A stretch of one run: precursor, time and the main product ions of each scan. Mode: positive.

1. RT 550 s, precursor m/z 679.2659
WEAK, up to 15%: [338.115 367.153 677.466]
STRONG, over 15%: [337.111 365.143 366.146]

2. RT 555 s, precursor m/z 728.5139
WEAK, up to 15%: [115.078 117.094 157.107 157.123 175.137 184.076 186.129 233.179 331.217 337.111 338.116 389.259 447.305 448.307 505.346 506.349 563.392 621.429 622.439 679.478 680.478 725.426 726.517 726.849]
STRONG, over 15%: [725.515 725.848 726.182 728.515]

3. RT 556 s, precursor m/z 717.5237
STRONG, over 15%: [99.082 115.077 117.093 157.105 157.126 175.136 186.128 233.179 313.202 331.216 371.245 380.251 389.259 409.276 409.779 438.298 447.302 448.306 467.319 496.340 505.346 506.350 525.364 554.385 563.387 621.431 679.469 680.477]

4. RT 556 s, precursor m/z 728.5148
WEAK, up to 15%: [115.077 117.093 157.108 175.136 184.077 186.128 233.180 313.209 331.214 338.114 389.258 413.278 447.304 448.303 505.346 506.346 563.386 621.430 622.437 679.471 725.420 726.518 726.853]
STRONG, over 15%: [337.111 725.513 725.848 726.182 728.514]

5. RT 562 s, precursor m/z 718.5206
STRONG, over 15%: [108.088 115.078 117.093 157.106 157.125 175.137 186.127 233.179 351.234 380.255 389.256 409.276 409.776 438.299 438.798 447.301 448.309 467.319 467.822 496.341 496.844 505.344 525.363 525.864 554.382 563.388 621.431 679.475]

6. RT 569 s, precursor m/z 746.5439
STRONG, over 15%: [99.083 115.077 117.093 157.106 157.123 175.135 186.126 233.180 313.206 331.216 371.247 387.241 389.258 445.285 447.300 448.305 503.322 505.342 506.347 561.369 563.387 564.389 621.430 679.472 737.513 744.189 744.525 744.857]

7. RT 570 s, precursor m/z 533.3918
WEAK, up to 15%: [275.132 282.285 336.812 375.216 426.812 431.272 489.813]
STRONG, over 15%: [531.390 533.390]

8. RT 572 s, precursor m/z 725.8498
WEAK, up to 15%: [87.047 115.076 117.093 175.137 186.127 233.178 313.201 331.211 380.254 389.260 409.273 438.297 438.798 447.302 467.315 467.821 496.341 496.840 505.342 525.358 525.864 554.381 554.885 563.384 621.430 679.471 680.481]
STRONG, over 15%: [725.848]

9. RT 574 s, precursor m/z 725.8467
WEAK, up to 15%: [87.046 115.077 117.093 157.107 157.125 175.136 186.128 233.179 313.204 380.252 389.259 409.274 409.775 438.297 438.793 447.302 467.316 467.824 496.336 496.845 505.342 525.364 525.859 554.378 563.382 621.427 679.470]
STRONG, over 15%: [725.846]

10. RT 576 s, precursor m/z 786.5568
WEAK, up to 15%: [87.047 117.092 157.109 175.136 184.076 186.127 215.147 233.177 273.190 313.207 331.215 337.107 371.244 389.260 445.243 447.299 471.319 503.329 505.343 506.349 563.384 621.430 679.474 680.470 737.511 738.523 783.595]
STRONG, over 15%: [786.555]

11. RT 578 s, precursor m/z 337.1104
WEAK, up to 15%: [86.061 95.086 97.104 335.186]
STRONG, over 15%: [337.110]

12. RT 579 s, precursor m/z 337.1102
WEAK, up to 15%: [97.106 335.187]
STRONG, over 15%: [337.110]

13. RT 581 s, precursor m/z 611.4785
WEAK, up to 15%: [149.138 161.135 189.166 191.184 205.199 217.161 267.212 273.226 285.227 327.276 405.356 425.377 609.353]
STRONG, over 15%: [423.369 424.372]

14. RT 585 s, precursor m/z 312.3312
WEAK, up to 15%: [150.068 310.255]
STRONG, over 15%: [105.035 149.062 312.331]

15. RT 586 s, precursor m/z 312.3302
WEAK, up to 15%: [310.250 310.314]
STRONG, over 15%: [105.034 149.062 312.330]

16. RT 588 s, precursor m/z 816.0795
WEAK, up to 15%: [81.032 99.083 117.092 157.107 175.136 184.077 186.126 206.143 215.146 233.176 313.201 331.212 389.257 447.300 505.346 545.376 561.375 563.387 564.387 621.427 622.430 679.470 680.473 737.516 738.516 795.551 814.563]
STRONG, over 15%: [816.079]

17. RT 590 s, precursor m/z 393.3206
WEAK, up to 15%: [81.072 83.086 95.090 109.102 123.117 137.134 145.103 159.085 159.118 172.090 185.099 187.071 188.118 189.127 193.199 199.112 201.131 213.131 225.132 227.181 239.149 391.209 393.322]
STRONG, over 15%: [187.114]

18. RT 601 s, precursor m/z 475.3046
WEAK, up to 15%: [147.122 185.155 308.116 419.238 472.379]
STRONG, over 15%: [251.050 252.053 307.114 363.179 364.180 473.356]

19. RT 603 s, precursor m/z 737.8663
STRONG, over 15%: [115.077 117.092 157.106 157.125 175.136 186.126 233.178 351.228 380.254 380.755 389.255 409.274 409.776 438.296 438.795 447.299 467.316 467.816 496.336 496.839 505.342 525.359 525.862 554.384 563.384 583.409 621.427 679.468]

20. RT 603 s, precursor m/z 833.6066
STRONG, over 15%: [87.046 99.081 115.077 117.092 157.107 157.123 175.136 176.140 186.127 215.149 233.178 331.215 389.256 447.300 448.305 503.316 505.341 506.345 563.385 564.389 619.419 621.426 677.454 679.471 680.477 735.505 737.514 795.562]

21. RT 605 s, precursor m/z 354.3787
WEAK, up to 15%: [88.076 114.091 352.222]
STRONG, over 15%: [354.378]

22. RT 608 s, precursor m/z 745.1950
WEAK, up to 15%: [115.076 117.093 157.125 175.136 186.127 232.117 233.178 313.202 351.233 380.255 389.258 409.274 409.773 438.295 438.802 447.298 467.316 467.821 496.339 505.340 525.365 554.380 563.385 621.425 679.470 680.472 737.512]
STRONG, over 15%: [745.191]

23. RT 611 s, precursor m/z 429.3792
WEAK, up to 15%: [107.088 109.102 137.097 139.078 149.097 151.079 165.058 166.096 173.134 175.115 179.109 201.130 203.109 206.131 219.140 233.160 247.172 261.186 289.223 383.337 427.355]
STRONG, over 15%: [163.114 165.093 167.073 177.093 191.109 205.125 429.377]

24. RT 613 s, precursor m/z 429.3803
WEAK, up to 15%: [81.073 95.087 135.083 137.097 149.099 151.075 162.071 163.114 166.098 167.073 175.113 177.131 178.096 179.108 187.117 192.117 193.086 205.127 206.132 219.143 289.223 384.341 427.359]
STRONG, over 15%: [165.094 177.094 191.109 383.337 429.379]

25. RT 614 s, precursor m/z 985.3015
WEAK, up to 15%: [383.340 420.307 604.969 605.467 608.475 608.977 609.477 611.473 611.971 612.473 612.974 615.472 622.979 623.486 623.981 791.147 791.635 795.633 796.129]
STRONG, over 15%: [602.467 602.969 603.468 603.969 604.468 793.633 794.137 794.632 795.138]

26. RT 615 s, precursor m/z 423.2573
WEAK, up to 15%: [81.073 109.066 109.104 121.104 123.119 134.986 135.122 181.994 187.156 255.067 385.357 421.366]
STRONG, over 15%: [152.998 162.982 180.993 199.005]

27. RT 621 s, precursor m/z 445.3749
WEAK, up to 15%: [97.068 109.068 139.079 315.100 371.165 389.177]
STRONG, over 15%: [443.342]

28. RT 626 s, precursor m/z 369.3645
WEAK, up to 15%: [83.088 93.073 145.106 162.141 173.137 187.154 189.170 201.172 203.186 243.219 259.252]
STRONG, over 15%: [81.074 95.088 105.074 107.089 109.105 119.089 121.106 123.121 133.106 135.121 147.122 149.137 159.123 161.138 175.153 215.187 369.364]

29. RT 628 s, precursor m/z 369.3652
WEAK, up to 15%: [83.088 93.074 107.088 121.105 145.105 148.125 159.121 162.142 163.154 173.139 187.151 201.170 215.187 243.219 257.235]
STRONG, over 15%: [81.073 95.090 105.073 109.105 119.089 123.121 133.105 135.121 147.122 149.138 161.138 175.154 369.364]

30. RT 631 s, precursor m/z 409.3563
WEAK, up to 15%: [83.090 95.088 97.104 105.072 119.088 121.103 123.083 133.067 133.101 135.119 143.089 161.098 171.119 183.121 201.135 247.245]
STRONG, over 15%: [107.087 409.355]

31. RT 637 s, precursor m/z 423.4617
WEAK, up to 15%: [97.103 133.100 134.987 181.993 237.055 336.273 421.358]
STRONG, over 15%: [152.997 162.982 180.992 199.002]

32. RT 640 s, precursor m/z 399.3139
WEAK, up to 15%: [95.088 121.103 133.105 163.117 396.430 397.300]
STRONG, over 15%: [399.314]

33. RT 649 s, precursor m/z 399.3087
WEAK, up to 15%: [396.415 397.349 397.425]
STRONG, over 15%: [399.307]

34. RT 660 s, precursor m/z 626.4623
WEAK, up to 15%: [50.953 79.066 87.044 108.086 115.076 117.090 157.121 175.133 291.215 351.965 393.975 415.971 456.991 478.989 540.008 541.009 542.007 559.006 622.026 622.954]
STRONG, over 15%: [623.031 624.030]

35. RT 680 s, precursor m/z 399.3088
WEAK, up to 15%: [147.120 248.071 266.099 271.114 278.081 353.182 353.675]
STRONG, over 15%: [352.679 399.307]

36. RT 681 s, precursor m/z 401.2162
WEAK, up to 15%: [115.964 191.143 248.070 353.183 353.673]
STRONG, over 15%: [352.683 399.307]

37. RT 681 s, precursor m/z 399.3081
WEAK, up to 15%: [161.132 248.073 264.103 352.680 353.168]
STRONG, over 15%: [399.308]

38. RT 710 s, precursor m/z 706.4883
WEAK, up to 15%: [87.046 117.090 157.104 232.114 313.195 351.226 366.143 389.255 409.268 438.286 438.790 447.295 467.311 496.326 496.843 505.333 563.373 621.418 622.421 679.463]
STRONG, over 15%: [365.137 706.487]

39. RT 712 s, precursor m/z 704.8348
WEAK, up to 15%: [117.092 175.131 186.128 342.214 371.240 380.238 389.252 438.285 438.791 467.304 505.339 525.855 563.370 583.387 621.417 679.456 680.455]
STRONG, over 15%: [365.136 366.142 409.268 447.298]

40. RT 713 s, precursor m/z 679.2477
WEAK, up to 15%: [243.097 338.112 367.140]
STRONG, over 15%: [337.104 365.133 366.139]

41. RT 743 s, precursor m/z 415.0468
WEAK, up to 15%: [95.048 150.063 150.984 168.993 194.974 195.008 212.984 220.986 230.993 240.005 265.017 284.028]
STRONG, over 15%: [105.033 149.060 239.000 283.027]

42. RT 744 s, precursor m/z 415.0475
WEAK, up to 15%: [106.036 150.061 150.984 168.995 177.001 194.975 195.010 220.991 230.994 240.002 257.008 265.015 282.881 284.028 415.043]
STRONG, over 15%: [105.033 149.060 212.984 239.000 283.026]

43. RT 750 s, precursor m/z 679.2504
WEAK, up to 15%: [338.108 367.140]
STRONG, over 15%: [337.105 365.136 366.139]

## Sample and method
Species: Homo sapiens
Instrument: maXis
Preparation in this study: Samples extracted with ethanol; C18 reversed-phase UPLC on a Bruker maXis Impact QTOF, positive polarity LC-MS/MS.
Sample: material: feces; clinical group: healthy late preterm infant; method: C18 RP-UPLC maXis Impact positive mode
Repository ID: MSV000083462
